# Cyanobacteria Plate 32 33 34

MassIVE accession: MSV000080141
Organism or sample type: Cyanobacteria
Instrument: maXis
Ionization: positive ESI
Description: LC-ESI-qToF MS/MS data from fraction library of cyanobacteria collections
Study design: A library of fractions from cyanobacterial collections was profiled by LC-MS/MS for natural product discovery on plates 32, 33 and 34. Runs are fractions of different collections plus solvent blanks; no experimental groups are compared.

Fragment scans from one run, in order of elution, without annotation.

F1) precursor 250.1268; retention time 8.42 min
| m/z | INTENSITY |
| :--- | :--- |
| 97.0103 | 0.066 |
| 99.0252 | 0.088 |
| 118.0693 | 0.038 |
| 134.0979 | 0.038 |
| 135.0225 | 0.084 |
| 135.0816 | 0.034 |
| 152.0555 | 0.125 |
| 168.0459 | 0.074 |
| 169.0675 | 0.036 |
| 178.0665 | 0.106 |
| 232.1181 | 0.042 |
| 248.1146 | 0.059 |
| 250.1268 | 1.000 |

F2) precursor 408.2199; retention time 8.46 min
| m/z | INTENSITY |
| :--- | :--- |
| 138.0372 | 0.339 |
| 140.0527 | 0.274 |
| 151.0454 | 0.238 |
| 152.0530 | 0.333 |
| 153.0594 | 0.737 |
| 154.0678 | 0.187 |
| 166.0689 | 1.000 |
| 167.0735 | 0.228 |
| 168.0479 | 0.939 |
| 169.0552 | 0.573 |
| 178.0675 | 0.410 |
| 179.0754 | 0.155 |
| 180.0835 | 0.271 |
| 181.0914 | 0.158 |
| 182.0623 | 0.380 |
| 192.0848 | 0.203 |
| 193.0903 | 0.223 |
| 194.0994 | 0.197 |
| 208.0778 | 0.133 |
| 222.0937 | 0.375 |
| 224.1098 | 0.417 |
| 248.1133 | 0.152 |
| 250.1246 | 0.506 |
| 260.1094 | 0.168 |
| 276.1071 | 0.173 |
| 278.1215 | 0.435 |
| 280.1352 | 0.261 |
| 294.1169 | 0.527 |
| 296.1301 | 0.467 |
| 310.1095 | 0.257 |
| 358.1824 | 0.138 |
| 374.2147 | 0.152 |
| 390.2066 | 0.216 |
| 392.2292 | 0.164 |
| 406.2050 | 0.205 |
| 408.2201 | 0.451 |

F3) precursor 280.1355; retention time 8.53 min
| m/z | INTENSITY |
| :--- | :--- |
| 134.0968 | 1.000 |
| 135.0983 | 0.170 |
| 148.1099 | 0.083 |
| 149.0267 | 0.090 |
| 186.1090 | 0.104 |
| 191.0800 | 0.132 |
| 201.0790 | 0.131 |
| 210.1256 | 0.309 |
| 211.1338 | 0.152 |
| 234.1351 | 0.127 |

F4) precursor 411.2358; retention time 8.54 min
| m/z | INTENSITY |
| :--- | :--- |
| 105.0563 | 0.095 |
| 138.0363 | 0.144 |
| 140.0543 | 0.202 |
| 151.0467 | 0.103 |
| 152.0526 | 0.266 |
| 153.0243 | 0.106 |
| 153.0603 | 0.441 |
| 154.0666 | 0.187 |
| 155.0521 | 0.099 |
| 156.0498 | 0.109 |
| 166.0681 | 0.829 |
| 167.0719 | 0.122 |
| 168.0478 | 1.000 |
| 169.0546 | 0.251 |
| 171.0649 | 0.091 |
| 178.0711 | 0.101 |
| 179.0767 | 0.099 |
| 180.0484 | 0.121 |
| 180.0826 | 0.245 |
| 182.0623 | 0.164 |
| 184.0414 | 0.091 |
| 194.0634 | 0.125 |
| 194.1006 | 0.091 |
| 195.1084 | 0.103 |
| 220.0774 | 0.119 |
| 222.0958 | 0.171 |
| 224.1098 | 0.378 |
| 248.1095 | 0.155 |
| 250.1281 | 0.302 |
| 280.1350 | 0.139 |
| 294.1143 | 0.154 |
| 296.1292 | 0.477 |
| 297.1359 | 0.211 |
| 310.1119 | 0.157 |
| 374.2123 | 0.104 |
| 392.2214 | 0.110 |

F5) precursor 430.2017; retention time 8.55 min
| m/z | INTENSITY |
| :--- | :--- |
| 97.0116 | 0.065 |
| 119.0729 | 0.083 |
| 124.0197 | 0.071 |
| 125.0287 | 0.055 |
| 138.0385 | 0.086 |
| 140.0513 | 0.090 |
| 150.0368 | 0.055 |
| 152.0523 | 0.142 |
| 153.0236 | 0.111 |
| 153.0596 | 0.090 |
| 156.0476 | 0.069 |
| 166.0667 | 0.173 |
| 168.0478 | 1.000 |
| 169.0535 | 0.355 |
| 170.0585 | 0.065 |
| 178.0717 | 0.082 |
| 179.0764 | 0.080 |
| 180.0516 | 0.062 |
| 180.0820 | 0.074 |
| 181.0549 | 0.075 |
| 194.0605 | 0.101 |
| 194.1042 | 0.073 |
| 208.0787 | 0.066 |
| 210.0905 | 0.063 |
| 224.1119 | 0.185 |
| 248.1070 | 0.080 |
| 250.1253 | 0.120 |
| 251.1222 | 0.076 |
| 276.1065 | 0.059 |
| 278.1160 | 0.084 |
| 296.1338 | 0.072 |
| 310.1062 | 0.160 |
| 326.1121 | 0.068 |
| 338.1520 | 0.078 |
| 374.2130 | 0.059 |
| 428.1886 | 0.084 |

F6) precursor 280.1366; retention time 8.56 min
| m/z | INTENSITY |
| :--- | :--- |
| 134.0965 | 1.000 |
| 149.0232 | 0.333 |
| 152.0519 | 0.106 |
| 203.9678 | 0.148 |
| 210.1318 | 0.257 |
| 211.1359 | 0.336 |

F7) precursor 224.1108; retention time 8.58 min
| m/z | INTENSITY |
| :--- | :--- |
| 126.0370 | 0.101 |
| 138.0354 | 0.061 |
| 152.0552 | 0.054 |
| 153.0566 | 0.145 |
| 162.0878 | 0.071 |
| 178.0658 | 0.053 |
| 180.0815 | 0.090 |
| 190.1200 | 0.054 |
| 196.0757 | 0.061 |
| 208.0789 | 0.279 |
| 222.0932 | 0.196 |
| 224.1118 | 1.000 |

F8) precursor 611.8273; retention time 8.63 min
| m/z | INTENSITY |
| :--- | :--- |
| 138.0388 | 0.135 |
| 140.0544 | 0.115 |
| 152.0538 | 0.113 |
| 153.0602 | 0.387 |
| 163.1134 | 0.127 |
| 166.0687 | 1.000 |
| 167.0719 | 0.097 |
| 168.0466 | 0.526 |
| 169.0559 | 0.163 |
| 178.0719 | 0.096 |
| 180.0576 | 0.112 |
| 180.0854 | 0.122 |
| 181.0911 | 0.094 |
| 194.1005 | 0.181 |
| 195.1073 | 0.177 |
| 224.1103 | 0.400 |
| 225.1119 | 0.098 |
| 236.1117 | 0.117 |
| 250.1268 | 0.306 |
| 251.1293 | 0.181 |
| 268.1017 | 0.097 |
| 278.1209 | 0.400 |
| 280.1360 | 0.408 |
| 294.1118 | 0.099 |
| 296.1312 | 0.371 |
| 297.1371 | 0.111 |
| 345.2560 | 0.111 |
| 359.2275 | 0.112 |
| 360.1983 | 0.140 |
| 374.2142 | 0.336 |
| 376.2325 | 0.151 |
| 390.2074 | 0.155 |
| 392.2265 | 0.312 |
| 394.2329 | 0.108 |
| 408.2170 | 0.119 |
| 611.8238 | 0.164 |

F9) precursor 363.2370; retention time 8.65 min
| m/z | INTENSITY |
| :--- | :--- |
| 140.0527 | 0.024 |
| 152.0521 | 0.024 |
| 166.0675 | 0.031 |
| 167.0704 | 0.020 |
| 329.2036 | 0.036 |
| 360.2356 | 0.101 |
| 361.2406 | 1.000 |
| 363.2367 | 0.057 |

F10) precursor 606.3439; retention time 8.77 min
| m/z | INTENSITY |
| :--- | :--- |
| 124.0199 | 0.104 |
| 138.0374 | 0.111 |
| 140.0508 | 0.244 |
| 141.0591 | 0.095 |
| 152.0523 | 0.297 |
| 153.0599 | 0.386 |
| 159.1164 | 0.101 |
| 162.1244 | 0.160 |
| 166.0693 | 1.000 |
| 167.0712 | 0.124 |
| 168.0480 | 0.410 |
| 180.0857 | 0.160 |
| 181.0895 | 0.122 |
| 182.0630 | 0.084 |
| 187.1137 | 0.095 |
| 192.0856 | 0.103 |
| 194.0969 | 0.146 |
| 195.1085 | 0.112 |
| 218.0612 | 0.084 |
| 220.0785 | 0.080 |
| 224.1111 | 0.345 |
| 250.1263 | 0.353 |
| 251.1269 | 0.081 |
| 262.1279 | 0.191 |
| 278.1186 | 0.227 |
| 279.1280 | 0.080 |
| 280.1373 | 0.405 |
| 296.1285 | 0.172 |
| 298.1233 | 0.084 |
| 360.1996 | 0.084 |
| 374.2124 | 0.142 |
| 376.2339 | 0.108 |
| 388.1898 | 0.091 |
| 390.2064 | 0.161 |
| 392.2240 | 0.230 |
| 604.3685 | 0.080 |

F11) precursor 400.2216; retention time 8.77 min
| m/z | INTENSITY |
| :--- | :--- |
| 97.0100 | 0.093 |
| 134.0963 | 0.113 |
| 138.0377 | 0.168 |
| 140.0533 | 0.093 |
| 141.0579 | 0.090 |
| 152.0528 | 0.152 |
| 153.0603 | 0.203 |
| 165.0565 | 0.074 |
| 166.0684 | 1.000 |
| 167.0730 | 0.131 |
| 168.0480 | 0.388 |
| 169.0551 | 0.168 |
| 178.0688 | 0.094 |
| 180.0474 | 0.068 |
| 180.0833 | 0.133 |
| 181.0919 | 0.094 |
| 182.0639 | 0.068 |
| 192.0832 | 0.086 |
| 194.0994 | 0.083 |
| 195.1057 | 0.087 |
| 198.0628 | 0.070 |
| 224.1111 | 0.274 |
| 246.0912 | 0.069 |
| 248.1102 | 0.093 |
| 250.1252 | 0.365 |
| 276.1036 | 0.084 |
| 278.1201 | 0.352 |
| 280.1367 | 0.453 |
| 281.1388 | 0.085 |
| 294.1168 | 0.070 |
| 296.1314 | 0.199 |
| 310.1113 | 0.112 |
| 374.2156 | 0.095 |
| 390.2090 | 0.132 |
| 392.2245 | 0.114 |
| 393.2328 | 0.067 |

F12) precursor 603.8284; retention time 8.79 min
| m/z | INTENSITY |
| :--- | :--- |
| 105.0700 | 0.105 |
| 112.0213 | 0.101 |
| 125.0191 | 0.104 |
| 134.0947 | 0.115 |
| 138.0364 | 0.247 |
| 140.0531 | 0.151 |
| 153.0590 | 0.323 |
| 166.0684 | 1.000 |
| 168.0488 | 0.440 |
| 169.0564 | 0.168 |
| 180.0849 | 0.134 |
| 192.0840 | 0.115 |
| 195.1102 | 0.130 |
| 220.0757 | 0.119 |
| 220.1145 | 0.122 |
| 224.1098 | 0.628 |
| 225.1127 | 0.137 |
| 238.0894 | 0.183 |
| 250.1260 | 0.312 |
| 276.1059 | 0.118 |
| 278.1209 | 0.218 |
| 280.1394 | 0.391 |
| 281.1390 | 0.132 |
| 296.1310 | 0.113 |
| 340.1725 | 0.112 |
| 344.2014 | 0.132 |
| 344.2555 | 0.130 |
| 360.2045 | 0.100 |
| 360.2365 | 0.135 |
| 362.2127 | 0.107 |
| 374.2098 | 0.163 |
| 375.2159 | 0.110 |
| 376.2305 | 0.171 |
| 390.2124 | 0.161 |
| 392.2261 | 0.314 |
| 603.8248 | 0.214 |
